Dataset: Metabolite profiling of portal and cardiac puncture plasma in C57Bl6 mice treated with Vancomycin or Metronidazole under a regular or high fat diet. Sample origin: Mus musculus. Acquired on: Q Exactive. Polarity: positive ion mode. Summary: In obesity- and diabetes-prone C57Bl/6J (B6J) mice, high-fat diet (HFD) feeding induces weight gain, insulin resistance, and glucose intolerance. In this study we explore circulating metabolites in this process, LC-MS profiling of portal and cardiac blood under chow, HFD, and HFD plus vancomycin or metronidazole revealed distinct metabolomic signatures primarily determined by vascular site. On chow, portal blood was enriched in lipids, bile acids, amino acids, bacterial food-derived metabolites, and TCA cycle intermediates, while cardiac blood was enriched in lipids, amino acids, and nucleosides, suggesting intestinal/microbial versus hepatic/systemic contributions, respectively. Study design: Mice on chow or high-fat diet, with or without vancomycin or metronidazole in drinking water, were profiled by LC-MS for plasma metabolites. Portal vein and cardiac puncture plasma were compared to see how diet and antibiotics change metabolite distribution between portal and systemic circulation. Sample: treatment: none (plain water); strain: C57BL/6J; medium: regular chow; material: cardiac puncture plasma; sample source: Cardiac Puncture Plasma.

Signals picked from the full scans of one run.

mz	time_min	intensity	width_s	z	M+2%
114.029	2.52	4.7e5	13	-	-
250.986	2.52	3.1e5	56	-	-
165.057	2.52	1.9e5	12	-	-
223.025	2.55	8.4e5	21	1	-
295.046	2.55	3.2e5	19	-	-
180.064	2.55	8.5e5	11	-	-
105.033	2.55	2.0e5	11	-	-
251.183	2.56	6.6e5	14	-	-
461.855	2.56	3.4e5	14	-	-
463.853	2.56	2.9e5	14	1	37
131.048	2.58	9.7e5	11	-	-
171.075	2.58	1.3e6	10	1	-
247.053	2.58	8.2e5	10	-	-
206.080	2.58	8.2e5	11	-	-
128.070	2.59	1.8e5	23	-	-
177.090	2.59	4.0e5	9	-	-
128.106	2.60	2.8e5	26	-	-
156.101	2.61	1.2e6	19	-	-
338.047	2.61	5.1e5	56	-	-
288.079	2.63	1.9e5	10	1	-
334.073	2.63	1.8e5	7	1	-
151.005	2.64	1.2e6	19	-	-
193.142	2.69	9.5e5	14	-	-
262.091	2.69	2.1e5	15	-	-
135.101	2.72	3.5e5	128	-	-
273.096	2.72	7.1e5	16	-	-
76.039	2.73	2.0e5	15	-	-
204.076	2.74	1.8e5	15	-	-
260.076	2.75	5.9e5	16	-	-
234.086	2.76	2.4e6	18	1	-
186.065	2.76	2.0e5	15	-	-
268.046	2.77	2.1e5	17	-	-
174.111	2.77	5.8e5	15	-	-
259.187	2.79	3.4e5	11	-	-
199.143	2.80	2.0e5	7	-	-
144.981	2.81	8.2e5	1	-	-
146.979	2.81	4.8e5	1	-	-
74.060	2.81	4.8e5	11	-	-
247.106	2.82	2.0e6	14	-	-
233.090	2.82	1.2e6	13	-	-
249.081	2.82	1.1e6	17	-	-
181.052	2.82	8.6e5	18	-	-
340.045	2.82	4.1e5	56	-	-
263.104	2.82	3.2e5	15	1	-
130.064	2.82	2.3e5	14	-	-
186.111	2.82	2.0e5	16	-	-
448.048	2.83	2.2e5	55	-	-
243.096	2.84	6.6e5	20	-	-
342.042	2.84	1.9e5	54	-	-
294.138	2.85	1.3e6	17	-	-
248.109	2.85	2.8e5	14	-	-
157.023	2.85	2.6e5	18	-	-
165.111	2.86	2.7e5	16	-	-
232.117	2.86	1.8e5	34	-	-
131.044	2.86	3.2e5	17	-	-
237.168	2.86	2.4e5	18	-	-
285.045	2.87	1.9e5	55	-	-
172.096	2.88	3.1e5	22	-	-
267.095	2.91	2.4e5	17	-	-
160.096	2.92	3.7e5	14	1	-
158.080	2.93	3.9e5	13	-	-
170.062	2.93	2.4e5	12	-	-
76.272	2.94	3.5e5	6	-	-
499.054	2.94	2.3e5	56	-	-
337.173	2.95	3.0e5	19	-	-
106.064	2.96	1.1e6	10	1	-
713.060	2.96	5.8e5	55	-	-
99.043	2.96	3.8e5	22	-	-
179.127	2.96	2.7e5	19	-	-
271.063	2.96	1.8e5	17	-	-
76.272	2.96	4.0e5	5	-	-
711.063	2.98	5.0e5	55	-	-
81.033	2.98	3.6e5	21	-	-
144.981	3.00	8.6e5	1	-	-
146.979	3.00	4.7e5	1	-	-
117.054	3.00	6.2e5	22	-	-
76.271	3.01	2.7e5	4	-	-
709.066	3.02	2.5e5	55	-	-
262.036	3.02	1.8e5	10	-	-
76.271	3.02	4.2e5	5	-	-
76.271	3.03	2.6e5	1	-	-
715.057	3.04	4.9e5	56	-	-
97.039	3.04	4.4e5	14	-	-
446.051	3.04	3.7e5	55	-	-
336.050	3.04	2.7e5	55	-	-
717.054	3.04	2.7e5	55	-	-
203.076	3.06	4.4e5	16	-	-
160.132	3.07	1.9e5	18	-	-
91.021	3.08	1.8e5	11	-	-
171.050	3.08	2.1e5	17	-	-
127.049	3.09	1.9e6	2	-	-
114.037	3.09	5.4e5	21	-	-
128.045	3.09	3.8e5	16	-	-
444.054	3.09	2.9e5	56	-	-
133.049	3.09	2.6e5	22	-	-
130.086	3.11	1.6e6	15	-	-
246.078	3.11	3.1e5	22	-	-
347.121	3.13	1.4e6	18	-	-
111.055	3.13	4.9e5	10	-	-
332.131	3.13	2.5e5	19	-	-
208.096	3.14	3.3e5	14	-	-
230.137	3.14	3.1e5	13	-	-
86.096	3.17	3.7e5	19	-	-
162.054	3.18	2.1e5	14	-	-
194.047	3.19	1.2e6	8	-	-
212.163	3.19	7.9e5	18	-	-
251.101	3.19	8.5e5	12	-	-
130.049	3.19	5.7e5	9	-	-
348.124	3.19	2.6e5	19	-	-
156.039	3.20	4.6e5	17	-	-
131.117	3.21	8.2e5	19	-	-
269.184	3.22	1.6e6	19	1	-
224.090	3.22	4.4e5	9	-	-
76.271	3.22	3.8e5	14	-	-
219.075	3.22	3.5e5	23	-	-
178.052	3.22	2.2e5	8	-	-
188.065	3.22	1.5e6	17	1	-
76.272	3.22	5.9e5	18	-	-
331.268	3.22	2.9e5	20	1	-
76.384	3.22	2.1e5	25	-	-
172.096	3.22	1.9e5	9	-	-
223.153	3.23	3.7e5	21	-	-
668.453	3.24	3.6e5	23	-	-
291.168	3.25	2.0e6	17	1	-
124.086	3.25	3.0e5	2	-	-
689.472	3.25	2.6e5	29	1	-
708.445	3.25	3.4e5	18	1	-
146.080	3.25	2.3e5	20	-	-
731.521	3.30	4.3e5	14	1	11
74.350	3.31	3.5e5	7	-	-
74.350	3.32	2.2e5	3	-	-
76.272	3.33	4.3e5	3	-	-
678.170	3.34	2.0e5	9	-	-
144.981	3.35	1.2e6	1	-	-
146.979	3.35	6.5e5	1	-	-
74.096	3.35	3.6e5	1	-	-
649.169	3.37	2.8e5	7	1	7
611.245	3.37	4.7e5	8	1	-
665.164	3.37	4.5e5	6	1	-
619.158	3.37	3.2e5	8	1	11
632.166	3.37	2.6e6	12	1	12
652.148	3.37	2.2e6	11	1	-
668.143	3.37	2.1e6	12	1	-
614.176	3.37	1.1e6	9	1	-
700.132	3.37	7.2e5	8	1	31
684.137	3.37	6.6e5	8	1	-
74.351	3.37	5.3e5	5	-	-
654.127	3.37	4.9e5	8	-	-
648.160	3.37	2.2e5	7	-	-
656.125	3.37	2.2e5	9	1	-
716.125	3.37	2.1e5	5	1	25
74.463	3.37	1.8e5	6	-	-
631.157	3.38	4.7e5	13	-	-
685.168	3.38	1.1e6	14	1	37
667.179	3.38	8.6e5	10	1	-
199.143	3.38	8.1e5	14	-	-
657.198	3.38	5.0e5	10	1	-
774.213	3.39	8.2e5	9	1	-
654.147	3.39	5.1e5	11	1	8
165.111	3.39	2.9e5	18	-	-
651.138	3.39	2.9e5	15	-	-
790.208	3.39	2.2e5	9	1	-
686.136	3.39	2.1e5	8	-	-
670.141	3.39	4.7e5	13	-	-
655.129	3.39	1.9e5	9	-	-
682.120	3.40	2.0e5	12	1	-
74.096	3.40	3.6e5	3	-	-
116.045	3.41	6.6e5	4	-	-
74.060	3.42	2.4e5	15	-	-
667.135	3.46	1.6e6	15	-	-
114.091	3.46	4.1e5	20	-	-
674.129	3.46	2.5e5	15	1	-
190.052	3.47	2.0e5	14	-	-
666.126	3.48	4.9e5	15	-	-
669.130	3.48	4.0e5	12	-	-
697.205	3.48	3.5e5	17	1	-
702.103	3.48	1.8e5	6	1	-
208.063	3.50	7.8e5	11	-	-
703.134	3.50	4.7e5	6	1	65
192.068	3.50	2.4e5	10	-	-
650.131	3.50	3.4e5	6	-	-
299.977	3.51	2.2e5	16	-	-
144.065	3.53	1.9e5	14	-	-
114.054	3.55	3.2e5	13	-	-
144.981	3.56	4.2e5	1	-	-
131.056	3.56	2.8e5	6	-	-
238.106	3.56	2.3e5	12	-	-
211.188	3.57	1.0e6	15	-	-
132.065	3.57	2.5e5	13	-	-
239.138	3.58	3.4e5	13	-	-
121.067	3.59	2.4e5	12	-	-
181.032	3.61	8.8e5	11	1	-
131.056	3.61	3.5e5	9	-	-
231.071	3.62	2.0e6	15	1	-
199.045	3.62	3.6e5	15	-	-
211.070	3.62	2.6e5	15	-	-
157.071	3.62	2.2e5	15	-	-
160.047	3.63	2.0e5	15	-	-
254.100	3.64	3.4e5	14	-	-
436.157	3.64	3.2e5	19	-	-
